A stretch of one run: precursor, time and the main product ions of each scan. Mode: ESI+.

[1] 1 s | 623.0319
289.9300=54
331.9419=105
351.9504=51
353.9459=48
393.9628=155
413.9684=84
415.9656=103
455.9814=143
457.9773=41
475.9898=128
477.9841=287
540.0029=811
541.0049=90
558.0141=223
623.0321=1000

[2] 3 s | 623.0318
289.9289=59
290.9162=50
331.9421=96
351.9495=61
393.9622=145
413.9683=109
415.9649=108
455.9828=180
475.9887=180
477.9850=325
540.0043=828
541.0044=89
558.0134=284
623.0316=1000

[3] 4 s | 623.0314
289.9295=45
291.9265=43
331.9441=88
351.9497=67
393.9633=199
413.9714=112
415.9653=111
455.9833=150
475.9872=169
477.9851=311
478.9734=44
540.0043=829
541.0093=94
558.0143=277
623.0313=1000

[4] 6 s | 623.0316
331.9422=104
351.9486=48
393.9614=174
413.9681=106
415.9650=104
455.9810=140
457.9785=50
475.9895=164
477.9842=246
478.9808=43
540.0031=772
541.0045=94
558.0144=266
623.0322=1000

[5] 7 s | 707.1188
84.0499=72
86.0662=948
134.9758=60
602.0321=94
622.0285=367
644.0098=1000
645.0089=238

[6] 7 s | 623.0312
269.9225=43
289.9292=50
291.9255=47
331.9421=86
351.9498=61
393.9628=151
413.9687=98
415.9663=102
455.9813=143
457.9804=61
475.9891=151
477.9844=269
540.0035=860
541.0041=98
558.0133=284
623.0319=1000

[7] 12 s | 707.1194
86.0663=1000
138.0301=88
622.0248=420
622.2419=56
623.0226=53
644.0084=313
645.0172=92

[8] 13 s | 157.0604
68.9503=58
69.9501=33
70.9465=39
81.0131=71
82.0213=154
83.0289=284
84.0315=25
84.0493=31
86.9614=66
87.9627=28
88.9596=28
93.0151=235
94.0167=36
95.0302=70
96.9592=58
104.9754=40
105.9796=21
110.0438=1000
111.0470=109
114.9467=20
127.9925=53
129.9920=30
133.9805=26

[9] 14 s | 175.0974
70.0326=1000
71.0150=83
71.0363=51
72.0486=67
73.9922=20
84.0494=59
96.9865=20
97.0462=58
98.0318=56
98.0685=34
112.0595=68
115.0613=31
116.0438=120
130.0709=216
146.0431=23
158.0675=21
166.0139=21
175.0971=118

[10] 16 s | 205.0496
68.0148=29
84.0511=32
84.9981=1000
86.0003=46
96.0087=27
98.0302=35
100.0451=29
116.0434=61
118.0599=251
119.0616=33
130.0962=48
138.0296=90
144.0769=142
145.0260=32
145.0804=33
205.0502=404

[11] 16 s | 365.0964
112.0581=6
118.0611=13
127.0117=8
130.0249=9
130.0700=7
147.0489=9
151.0244=6
154.1092=7
169.0367=5
175.0353=28
185.0197=17
186.0850=14
187.0364=5
203.0332=236
203.1188=20
204.0348=6
205.0485=21
217.0519=8
223.0491=5
236.1320=218
237.1349=20
238.1357=5
244.0628=12
305.0747=9
365.0966=1000

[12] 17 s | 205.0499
70.0330=106
72.0474=44
82.0337=23
84.0506=93
84.9980=826
86.0005=32
96.0120=33
97.0019=42
98.0314=54
100.0477=42
118.0597=1000
119.0649=39
126.0373=34
128.0463=49
129.0543=27
130.0722=41
130.0997=23
134.0362=26
138.0314=104
144.0436=28
144.0786=109
158.1045=44
160.0402=22
203.1007=30
205.0497=351

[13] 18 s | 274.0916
95.0312=539
96.0352=59
111.0288=49
127.0054=48
140.9874=38
142.9976=21
145.9995=26
154.1111=662
155.1143=89
171.0352=23
187.0171=1000
188.0194=50
189.0170=75
198.1049=428
199.1080=53
200.0672=63
215.0119=22
274.0923=158

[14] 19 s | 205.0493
70.0335=82
71.0282=42
73.9920=43
76.0438=42
84.0493=81
84.9980=1000
86.0011=53
96.0139=43
98.0302=51
110.0331=84
111.0256=35
116.0435=42
118.0601=903
119.0632=43
126.0288=96
128.0451=158
129.0538=32
130.0717=92
130.0995=33
138.0299=165
143.1295=29
144.0417=98
144.0765=161
145.0798=44
158.1077=55
162.0360=51
186.0932=39
205.0497=387

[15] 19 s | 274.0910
70.0325=23
84.0493=31
95.0311=821
96.0329=43
110.0410=31
111.0279=60
118.0592=28
124.9898=41
127.0068=218
128.0453=24
130.0641=25
140.9872=117
145.9976=31
153.0253=60
154.1108=1000
155.1124=64
171.0373=199
175.0951=35
185.0410=27
187.0164=688
188.0192=37
189.0158=27
198.1037=491
199.1085=89
200.0659=202
213.0600=23
230.1187=55
274.0900=91

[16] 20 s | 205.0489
70.0327=42
84.0136=41
84.0499=68
84.9975=1000
86.0011=74
88.0086=23
96.0149=106
98.0298=24
98.0677=23
112.0475=26
116.0416=27
118.0602=51
126.0293=46
127.0127=25
128.0449=38
129.0535=33
138.0297=203
139.0324=24
144.0410=74
144.0769=142
145.0245=33
158.1024=20
162.0311=46

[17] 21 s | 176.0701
70.0322=550
71.0165=62
73.9917=1000
74.9949=31
81.0024=51
88.0452=45
98.0308=31
99.0149=107
114.0277=55
116.0436=128
118.0596=35
128.0848=26
130.0707=59
134.0542=47
158.0603=22
174.0900=23
176.0702=71

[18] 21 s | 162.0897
70.0336=187
80.0143=36
82.9804=36
84.0125=97
84.9983=355
85.0351=33
91.0282=36
98.0311=159
100.0465=30
102.0622=842
103.0106=483
104.0171=49
105.0155=31
107.0220=60
109.0388=43
114.0621=30
116.0206=78
117.0305=33
118.0390=50
119.0215=53
120.0541=35
121.0282=34
134.0361=31
137.0355=98
146.0354=61
149.0224=292
160.0698=104
162.0899=1000

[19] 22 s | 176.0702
70.0321=295
71.0173=32
73.9915=1000
74.9933=30
81.0042=21
88.0450=35
98.0321=22
99.0149=107
114.0270=25
116.0433=137
128.0809=24
134.0538=27
176.0734=30

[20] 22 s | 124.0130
78.0022=658
79.0087=164
80.0183=593
81.0225=31
96.0146=150
106.0013=64
121.9963=33
124.0131=1000

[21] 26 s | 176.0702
70.0328=278
73.9914=1000
81.0023=44
88.0838=33
91.0250=20
99.0120=60
104.0216=21
115.0292=50
115.0443=40
116.0439=168
118.0378=25
130.0415=46
132.0197=152
132.0568=39
134.0565=26
142.0415=80
160.0562=123
162.0322=25
163.0415=35
174.0497=21
174.0789=22
174.1265=24

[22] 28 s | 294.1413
86.0655=125
87.0008=84
88.0090=90
88.0812=171
96.9991=69
98.0680=65
105.0056=69
112.0124=85
120.0538=94
127.0124=65
128.0807=108
132.0764=86
138.0301=51
143.0332=100
144.0784=51
156.0426=50
161.0454=192
162.0321=935
163.0351=67
164.0853=62
188.0697=53
210.0937=92
212.1094=367
216.1048=51
230.1211=1000
231.1254=83
258.1181=492
276.1290=215

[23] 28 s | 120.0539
65.0055=22
77.0067=547
78.0111=104
79.0225=78
91.0242=441
92.0270=70
93.0397=31
95.0202=169
102.0172=97
103.0257=1000
104.0283=155
105.0170=425
105.0414=150
106.0192=21
106.0425=29
118.0373=79
120.0543=128

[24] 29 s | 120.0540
77.0070=659
78.0096=52
79.0229=178
91.0244=333
92.0298=40
93.0384=21
95.0195=204
102.0178=61
103.0256=1000
104.0302=106
105.0165=479
105.0410=441
106.0193=50
106.0466=34
117.0300=27
118.0377=80
120.0542=117

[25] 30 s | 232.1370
70.0329=62
84.0135=65
84.0499=63
84.9978=1000
88.0819=79
96.0142=50
96.9983=54
98.0306=57
99.9924=96
116.0428=94
126.0653=49
127.0063=732
128.0091=55
129.0030=70
142.0977=107
143.0007=89
143.0325=75
144.0775=55
158.0580=108
161.0485=364
166.0999=59
170.0953=98
172.1110=80
176.0699=457
186.0863=75
199.0897=82
214.1250=335
232.1369=731

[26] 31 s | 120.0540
77.0069=645
78.0117=43
79.0225=117
91.0241=310
95.0194=138
96.0219=22
102.0171=81
103.0256=1000
104.0288=84
105.0161=349
105.0411=376
106.0175=30
106.0434=37
118.0385=81
120.0544=107

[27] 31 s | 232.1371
70.0324=46
84.0140=96
84.0490=60
84.9976=1000
86.0022=44
96.9985=71
99.9923=103
112.0115=75
116.0429=72
127.0064=743
128.0073=70
129.0016=45
142.0987=61
143.0019=82
143.0340=47
144.0410=50
144.0767=114
158.0570=113
161.0479=210
166.1012=63
170.0950=111
172.1108=79
173.0567=51
176.0702=353
186.0876=90
199.0919=59
214.1240=278
232.1373=719

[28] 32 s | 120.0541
65.0048=30
77.0070=764
78.0105=82
79.0231=224
91.0245=421
92.0291=36
93.0401=62
95.0199=270
102.0188=103
103.0256=1000
104.0288=167
105.0166=526
105.0415=523
106.0208=47
106.0442=47
117.0301=28
118.0388=82
120.0549=147

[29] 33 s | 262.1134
68.0170=31
69.0373=39
70.0324=28
82.0339=47
84.0134=307
84.9978=100
86.0297=39
86.0654=76
87.0134=47
96.0148=203
102.0266=52
105.0420=58
110.0320=113
114.0276=524
124.0858=262
128.0448=77
130.0241=305
132.0756=35
142.0253=448
143.0306=31
152.0835=488
153.0868=43
156.0428=115
170.0957=1000
171.0989=78
198.0926=147
216.1049=833
217.1086=71

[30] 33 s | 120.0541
65.0044=27
77.0069=654
78.0108=39
79.0229=158
91.0242=383
92.0250=25
93.0390=27
95.0199=241
96.0236=27
102.0184=76
103.0257=1000
104.0289=124
105.0161=409
105.0417=482
106.0187=21
106.0459=33
118.0386=51
120.0542=124

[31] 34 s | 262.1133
68.0169=39
69.0371=23
82.0343=54
84.0135=274
84.9982=108
86.0296=32
86.0657=90
87.0139=44
96.0151=161
102.0265=41
105.0415=69
110.0320=96
114.0276=556
124.0857=235
128.0441=64
130.0244=286
132.0763=32
142.0254=556
143.0294=28
152.0835=512
153.0865=40
156.0433=150
160.0363=28
170.0959=1000
171.0992=69
198.0926=174
216.1049=862
217.1079=59

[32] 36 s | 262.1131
68.0169=33
69.0373=32
82.0337=56
84.0135=298
84.9977=108
86.0300=46
86.0658=91
87.0132=49
96.0152=186
102.0263=59
105.0419=78
110.0323=104
114.0275=593
115.0308=32
124.0858=275
128.0450=67
130.0240=273
132.0762=30
142.0253=554
152.0835=463
153.0867=43
156.0420=147
160.0382=25
170.0957=1000
171.0983=97
198.0922=170
216.1042=847
217.1079=66

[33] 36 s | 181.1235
70.0324=1000
78.0023=39
91.0249=53
109.9947=26
112.0586=89
115.0276=33
123.0177=27
124.0135=32
127.0061=20
127.0243=71
128.0073=82
136.0489=30
139.0253=464
140.0092=25
140.0288=42
166.0896=67
179.0608=127

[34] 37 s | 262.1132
68.0170=49
69.0363=37
82.0339=57
84.0136=364
84.9978=104
86.0660=78
87.0139=51
96.0155=210
102.0266=58
105.0418=130
110.0322=114
114.0279=598
115.0309=38
124.0857=258
128.0444=65
130.0240=317
142.0254=558
143.0278=33
152.0833=477
153.0858=53
156.0426=140
160.0375=35
170.0954=1000
171.0982=81
198.0925=166
216.1043=842
217.1069=53
260.1725=32

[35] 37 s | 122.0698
77.0069=618
78.0106=61
79.0228=417
80.0260=34
91.0244=21
95.0199=210
103.0256=731
104.0296=102
105.0164=424
105.0415=1000
106.0193=50
106.0450=138

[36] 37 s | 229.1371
69.0351=32
70.0329=300
84.0145=21
84.0499=29
84.9977=464
86.0658=519
87.0692=30
93.0134=24
95.0326=26
98.0317=22
99.9914=37
111.0262=26
111.0647=30
116.0436=1000
117.0466=64
123.0297=21
125.9988=52
127.0066=506
128.0083=28
143.0005=51
144.0773=53
158.0719=32
170.0512=44
173.0567=31
185.0777=50
186.0844=56
199.0894=47
201.0951=27

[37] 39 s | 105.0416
77.0062=1000
78.0089=93
79.0224=186
95.0196=327
102.0176=78
103.0265=285
105.0402=58

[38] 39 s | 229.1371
69.0356=37
70.0325=372
83.0286=26
84.9976=437
86.0658=502
87.0688=28
99.9929=53
105.0425=25
110.0438=24
116.0435=1000
117.0466=41
124.9897=26
125.9978=22
127.0062=414
142.9987=54
144.0781=74
170.0515=20
173.0579=33
185.0762=30
186.0827=25
199.0887=33

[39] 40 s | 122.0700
77.0068=535
78.0106=50
79.0229=422
80.0261=30
95.0196=161
96.0236=20
102.0175=25
103.0256=697
104.0293=89
105.0165=388
105.0416=1000
106.0189=33
106.0450=146

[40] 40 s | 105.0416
77.0066=1000
78.0097=98
79.0240=105
89.0114=61
95.0188=180
103.0247=624
105.0421=193

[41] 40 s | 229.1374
69.0372=55
70.0321=335
71.0352=23
84.0131=26
84.0498=36
84.9975=254
86.0659=519
87.0707=25
99.9924=41
116.0437=1000
117.0470=70
125.9981=42
127.0066=456
128.0091=28
142.0625=21
143.0020=44
144.0795=27
158.0232=39
170.0540=32
173.0589=30
186.0840=24

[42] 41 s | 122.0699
77.0067=538
78.0111=57
79.0228=361
80.0262=30
95.0199=169
103.0256=641
104.0291=104
105.0168=355
105.0415=1000
106.0193=32
106.0450=120

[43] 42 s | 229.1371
69.0248=21
69.0375=63
70.0323=280
84.9978=321
86.0662=532
87.0690=28
99.9930=39
116.0435=1000
117.0471=34
125.9980=32
127.0064=340
128.0081=33
128.9996=22
143.0011=44
144.0753=25
170.0529=27
173.0592=39
185.0779=29
186.0865=20

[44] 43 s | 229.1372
69.0374=41
70.0325=325
84.9977=283
86.0660=543
87.0694=25
99.9918=41
116.0435=1000
117.0455=31
125.9980=33
127.0065=307
128.0074=27
143.0002=48
170.0539=23
186.0840=22
199.0876=21

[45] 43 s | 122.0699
77.0070=654
78.0099=38
79.0226=392
80.0257=45
95.0197=188
103.0257=752
104.0294=88
105.0166=381
105.0417=1000
106.0193=52
106.0452=138

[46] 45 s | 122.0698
77.0069=533
78.0111=48
79.0228=385
80.0257=33
95.0196=196
103.0255=731
104.0292=93
105.0162=325
105.0413=1000
106.0184=35
106.0451=151

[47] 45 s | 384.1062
95.0311=96
136.0367=101
162.0546=199
188.0367=108
192.0312=128
205.0494=30
206.0482=102
234.0446=155
252.0567=1000
253.0593=112
279.1556=226
280.1599=32
338.2328=81
384.1060=37

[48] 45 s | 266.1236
79.0223=23
98.9462=21
103.0253=47
105.0416=1000
106.0454=63
134.0712=117
135.0712=20
150.0906=31
151.0989=44
162.0797=299
163.0820=32
207.1063=48
218.0741=48
234.0979=21
235.1017=312
236.1064=39
248.1114=76
253.1137=35
266.1247=139

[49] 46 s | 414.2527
95.0310=379
113.0433=43
116.0442=45
121.0758=42
127.0056=25
158.0940=39
185.0766=41
229.1381=48
237.1426=118
238.1472=28
249.0357=26
253.1387=24
261.1420=35
279.1559=429
280.1595=105
293.1737=60
309.0588=24
311.1840=1000
312.1874=201
313.1910=26
327.1809=31
338.2326=186
339.2362=42
370.2598=393
371.2653=78

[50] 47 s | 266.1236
79.0224=43
98.9460=28
103.0260=57
105.0415=1000
106.0453=87
132.0561=29
134.0716=138
136.0362=32
137.0227=23
148.0886=24
150.0916=41
151.0992=74
162.0796=421
163.0834=44
164.0849=26
190.0805=23
206.0952=21
207.1042=83
218.0736=50
235.1018=527
236.1026=47
248.1108=118
249.1411=32
250.1038=26
253.1138=35
266.1238=213

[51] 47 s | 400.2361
95.0310=405
96.0340=28
113.0435=56
118.0590=56
121.0742=27
237.1420=31
279.1562=340
280.1586=75
295.1517=34
297.1675=1000
298.1707=174
313.1633=25
338.2332=152
339.2383=22
356.2444=391
357.2476=81

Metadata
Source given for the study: Several mushrooms species
Instrument: impact HD
Setting: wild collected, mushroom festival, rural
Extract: methanol
Material: mushroom fruiting body tissue
Dataset: Mount Pisgah Mushrooms 2019 Samples
Keywords: Mushrooms, Mount Pisgah
